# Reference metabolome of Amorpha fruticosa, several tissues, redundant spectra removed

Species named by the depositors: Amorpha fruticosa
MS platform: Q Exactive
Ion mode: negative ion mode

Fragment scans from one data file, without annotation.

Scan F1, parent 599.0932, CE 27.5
96.9602 999
79.9576 25

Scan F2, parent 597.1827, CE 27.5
597.1786 863
579.1734 122
461.1458 245
429.1044 68
337.0927 331
277.0714 105
195.0663 501
180.0433 73
179.0716 77
174.0176 56
173.0096 61
167.0351 94
165.0558 999
164.0482 69
153.0196 90
152.0116 385
151.0043 54
150.0323 836
149.0246 174
123.0456 72
122.0373 103
111.0090 88
109.0299 96
108.0219 242
101.0249 56
87.0089 134
71.0138 97
59.0138 107

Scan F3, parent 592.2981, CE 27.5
61.9884 999

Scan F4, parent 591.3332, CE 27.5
591.3322 69
573.3213 26
340.1638 72
339.1602 999
296.1743 27
295.1704 430
237.0922 105
226.0961 23
225.0923 348

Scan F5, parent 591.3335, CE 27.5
591.3322 68
355.1555 27
340.1638 68
339.1602 999
296.1743 29
295.1705 422
241.1237 20
237.0922 84
226.0976 31
225.0922 362

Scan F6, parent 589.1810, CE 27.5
96.9602 999
79.9574 31

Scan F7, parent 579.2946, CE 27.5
310.0847 521
114.1009 433
81.9649 346
61.9885 890
59.0137 999

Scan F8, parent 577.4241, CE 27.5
577.4246 400
409.2019 26
341.1389 51
339.1596 24
278.2209 48
277.2174 999
225.0922 24

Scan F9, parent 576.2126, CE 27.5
397.0923 44
120.0126 999
117.0348 21
96.9602 20
59.0139 40

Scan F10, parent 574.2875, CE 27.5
61.9884 999

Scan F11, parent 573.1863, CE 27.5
96.9602 999
79.9575 28
59.0139 22

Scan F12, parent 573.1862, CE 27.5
96.9602 999
79.9574 29
59.0139 41

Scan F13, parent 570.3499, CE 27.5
61.9884 999
59.0139 28

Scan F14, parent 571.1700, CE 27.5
511.1833 31
249.0615 27
113.0247 22
96.9602 999
79.9575 30
59.0139 51

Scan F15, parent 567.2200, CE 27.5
567.2202 999
552.1928 7
551.1865 6
537.1736 11
510.1484 6
509.1427 70
497.1427 37
461.1417 20
459.1649 5
435.1279 9
365.1572 85
307.0790 5
246.0671 6
245.0628 112
244.0661 9
219.0666 10
202.0592 10
201.0558 139
158.0686 8
157.0661 135

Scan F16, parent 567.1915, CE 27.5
507.2398 28
507.1706 211
507.1017 21
489.1581 35
463.1804 193
448.1523 96
447.1494 999
445.1320 32
419.1539 39
409.2016 80
405.1037 28
391.1930 40
375.1940 21
325.0403 134
313.0725 35
312.0649 51
309.0443 57
297.0409 28
283.0596 23
268.0395 22
241.0524 25
225.0917 44
223.0769 20
160.8436 22
135.0451 27
96.9604 26
61.9883 33
59.0138 30

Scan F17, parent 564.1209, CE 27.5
501.1253 179
340.0765 23
339.0721 488
295.0816 31
279.0501 28
237.0418 31
235.0614 49
217.0506 79
191.0718 35
189.0561 65
175.0403 38
161.0607 29
149.0609 66
147.0456 27
135.0456 26
125.0249 25
109.0297 24
96.9603 70
71.0140 20
61.9883 999
59.0139 25

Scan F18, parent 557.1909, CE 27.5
134.0376 20
96.9602 999
79.9574 27
59.0139 39

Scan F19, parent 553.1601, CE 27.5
536.6641 28
491.6509 24
477.1418 25
152.0719 31
96.9602 999
79.9574 34
59.0139 44

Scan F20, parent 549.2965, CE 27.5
96.9602 999
79.9575 29

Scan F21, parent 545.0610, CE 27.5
96.9602 999
79.9575 28

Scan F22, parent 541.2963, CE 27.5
541.2962 999
536.3539 10
498.3109 34
497.3067 355
439.2643 29
437.2463 11
413.1708 10
371.2025 46
369.1869 12
316.1452 17
315.1396 101
301.1234 22
277.1240 66
249.0931 23
248.0833 18
237.0916 15
236.0813 10
235.0764 21
225.0914 21
224.0818 12
223.0762 42
211.0772 10
197.0963 10
159.0449 24
154.8741 9
119.0505 35
107.0502 14
61.9883 34

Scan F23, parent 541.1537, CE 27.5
541.1548 911
523.1428 53
497.3105 30
479.1567 24
439.2649 26
374.1169 89
373.1107 251
266.9604 189
250.9651 107
249.9573 127
243.1756 42
235.9734 43
234.9704 924
223.9720 27
222.9707 567
191.9512 22
190.9810 23
169.9313 136
167.0356 164
135.0452 32
123.0451 75
117.9288 25
116.9287 708
115.9209 517
108.0220 138
100.9339 34
100.9268 27
99.9259 999

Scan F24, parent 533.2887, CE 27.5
533.2905 163
366.2734 79
365.2697 999
347.2589 62
279.1972 78
199.1340 147
185.0224 51
110.9836 44
78.9576 57
59.0159 69
59.0125 143

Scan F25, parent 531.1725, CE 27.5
531.1671 984
337.0903 43
295.0795 38
267.0719 79
249.0612 88
235.0614 217
193.0508 570
191.0715 58
176.0470 63
175.0402 999
161.0459 79
160.0168 897
149.0610 60
134.0376 457
132.0219 207
113.0246 166
101.0245 112
99.0083 42
96.9604 86
89.0245 109
87.0086 56
85.0296 154
83.0134 36
75.0084 46
73.0290 44
71.0139 198
59.0139 306
57.0342 34

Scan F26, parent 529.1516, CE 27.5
529.1525 157
493.1276 81
492.1235 28
447.1479 38
431.1725 23
410.2058 81
409.2023 999
392.1940 26
391.1923 159
373.1797 76
365.2122 25
347.2011 140
307.1703 102
291.1031 22
265.1232 23
256.0738 41
243.0670 31
237.0919 52
226.0992 65
225.0923 200
219.0666 22
213.0920 44
211.0771 24
151.0038 34
135.0455 108
107.0502 45
96.9603 579
59.0139 54

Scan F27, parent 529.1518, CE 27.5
529.1578 105
511.1396 48
493.1287 52
447.1493 51
410.2060 61
409.2022 999
392.1945 48
391.1917 592
377.1012 31
365.2124 104
321.1859 45
295.1704 126
285.0416 38
277.1606 58
265.0875 39
251.1443 32
243.0657 60
226.1000 74
225.0923 68
213.0922 36
185.0608 26
157.0657 27
151.0036 56
135.0452 133
119.0500 25
107.0507 48
96.9602 533
59.0137 31

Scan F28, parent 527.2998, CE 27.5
167.0349 999
108.0214 500
89.9941 530
68.9155 441

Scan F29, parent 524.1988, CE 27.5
61.9884 999

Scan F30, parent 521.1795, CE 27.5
434.2418 22
431.1843 151
410.2035 33
409.2022 295
391.1912 24
387.1936 73
385.2381 57
371.2211 37
347.2015 22
293.0807 38
253.0871 60
251.1078 24
241.1244 36
227.1075 166
226.0981 38
225.0923 191
183.0819 32
152.9961 137
136.0527 40
135.0454 22
112.9858 901
108.0215 24
105.0349 24
96.9605 26
78.9592 71
68.9958 999
61.9882 22
59.0138 22

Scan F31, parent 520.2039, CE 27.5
389.2541 41
373.2593 60
316.0547 101
315.0493 105
314.0453 21
301.0318 22
300.0245 81
299.0201 50
272.0290 39
271.0264 25
244.0334 23
243.0307 20
113.0248 22
101.0245 33
73.0295 26
71.0139 42
61.9884 999
59.0139 265

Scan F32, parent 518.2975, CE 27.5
152.9957 57
78.9589 38
61.9884 999

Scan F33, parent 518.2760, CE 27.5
61.9884 999

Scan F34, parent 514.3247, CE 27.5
61.9883 999

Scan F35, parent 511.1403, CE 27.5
511.1397 64
475.1162 50
392.1972 95
391.1919 999
374.1830 24
373.1807 197
347.2017 249
347.1625 24
304.1113 88
303.1039 82
264.0798 32
235.0758 22
225.0923 27
224.0826 59
223.0766 233
96.9602 644
79.9572 20

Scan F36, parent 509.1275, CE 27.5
509.1270 88
491.1178 95
474.1100 77
473.1064 475
447.1287 47
447.0540 33
432.0659 30
409.2007 28
407.1864 49
392.0330 51
391.0282 107
389.1754 77
378.0565 32
364.0044 129
320.0148 22
303.1398 27
300.9807 32
299.9736 33
225.0924 21
219.0662 30
181.0505 26
163.0405 42
117.9287 27
116.9287 999
115.9208 104
99.9260 241
59.0138 25

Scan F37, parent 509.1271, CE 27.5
509.1314 51
491.1164 82
473.1056 71
465.2658 31
465.1381 47
447.1285 21
393.2441 47
385.0027 20
353.0134 54
341.0128 32
269.0821 28
225.0919 29
223.0770 29
219.0663 152
201.0558 48
191.0711 30
175.0766 83
157.0664 22
117.9290 35
116.9287 999
115.9210 76
107.0504 46
99.9259 150

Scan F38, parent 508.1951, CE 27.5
508.1949 70
424.2212 94
423.2179 999
388.2229 94
387.2183 45
379.2292 98
361.2164 33
310.1909 29
309.1861 217
281.1544 54
280.2366 34
279.2332 25
279.1392 24
241.1238 23
239.1072 71
237.0922 64
235.0608 47
226.0970 105
225.0922 587
168.0385 36
167.0350 84
149.0602 21
135.0451 31
123.0454 32
108.0219 47
61.9883 46

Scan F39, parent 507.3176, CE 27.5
507.3194 166
376.2784 73
375.2752 999
357.2649 39
329.2355 21
59.0130 20

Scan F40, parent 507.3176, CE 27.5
507.3198 168
376.2788 77
375.2752 999
357.2644 31
329.2331 30
183.1392 34
57.0335 30

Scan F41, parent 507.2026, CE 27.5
507.2031 861
409.2028 63
387.2181 98
375.2333 22
337.1451 32
295.1706 37
293.1540 55
286.0489 31
279.2333 172
251.1086 24
239.1083 70
237.0930 33
225.0919 89
219.0666 25
181.0507 21
169.0507 251
167.0352 147
154.0273 679
153.0195 336
140.0074 21
139.0039 999
137.9967 35
137.0972 40
135.0455 32
123.0452 37
110.0012 44
108.0216 62
59.0137 21

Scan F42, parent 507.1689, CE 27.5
507.1716 185
409.2023 90
405.2440 22
401.1259 37
391.1918 27
373.1316 37
371.1169 54
295.1710 66
225.0920 48
219.0658 20
135.0450 31
96.9602 999
79.9572 45
59.0138 21

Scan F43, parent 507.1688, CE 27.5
507.1698 63
489.1016 30
485.0684 25
472.0926 26
471.0906 86
447.1497 53
425.1969 36
425.1263 57
409.2009 141
391.1913 27
387.1600 24
371.1868 63
367.0500 22
361.9895 46
239.1082 71
225.0925 60
223.0760 21
162.0687 36
135.0454 132
116.9288 330
115.9208 29
114.9343 25
99.9261 56
96.9602 999
79.9575 53
67.0189 23
65.0033 24
59.0139 80

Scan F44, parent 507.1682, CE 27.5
507.1701 42
489.3214 41
489.1604 38
471.2766 66
447.1674 126
433.2606 70
426.1997 82
425.1967 999
409.2020 254
396.1512 38
395.1509 299
371.1896 37
367.0488 99
329.2336 84
239.1078 116
225.0912 60
203.0718 86
177.0914 64
164.0116 37
162.0691 112
145.0297 259
136.0171 71
135.0445 45
135.0092 37
117.0349 48
96.9602 788
78.9593 37
59.0139 152

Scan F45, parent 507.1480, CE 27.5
507.1482 231
490.1378 28
489.1376 196
463.1586 31
421.0700 122
420.0673 999
405.0419 29
393.0446 59
389.0488 21
379.0653 44
376.0808 32
359.2020 24
339.1602 55
295.1709 26
275.1076 20
225.0916 40
223.0770 21
185.0614 21
117.9290 31
116.9287 917
115.9209 312
99.9259 231

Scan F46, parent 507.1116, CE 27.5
507.1122 47
489.1022 73
485.0711 64
472.0962 56
471.0910 230
425.1914 22
423.1803 21
407.1865 36
405.1700 41
404.0352 38
403.0286 23
389.0512 21
387.1591 29
361.9891 115
329.2336 28
321.9922 26
317.9986 26
291.1389 20
223.0770 23
175.0763 21
162.0686 51
119.0503 32
117.9285 37
116.9287 999
115.9206 57
99.9259 222
96.9604 25
59.0138 46

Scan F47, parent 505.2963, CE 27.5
505.2967 857
461.3063 82
283.0968 30
269.0818 114
241.1238 52
239.1083 51
226.0974 86
225.0923 999
211.1124 22
193.0506 24
149.0608 38
149.0244 36
135.0454 23
134.0375 23

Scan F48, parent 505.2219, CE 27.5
446.1907 20
445.1867 92
424.2220 99
423.2183 999
379.2279 98
361.2178 21
309.1861 269
281.1552 28
239.1081 69
237.0918 54
226.0982 73
225.0923 490
149.0610 26
135.0459 33
107.0505 23
70.0981 29
59.0138 20

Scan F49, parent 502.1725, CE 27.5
440.1788 37
439.1769 282
421.1663 178
315.1245 26
289.1439 32
287.1286 30
261.1498 157
240.0430 20
219.0660 41
177.0199 49
175.0401 20
124.0168 50
61.9884 999

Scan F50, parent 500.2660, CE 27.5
61.9884 999

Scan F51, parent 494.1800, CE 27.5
494.1794 59
410.2051 110
409.2023 999
365.1582 33
347.2025 23
240.1111 57
239.1080 954
225.0928 43
195.1176 36
148.0532 86
85.0660 22
67.0189 193
61.9883 37
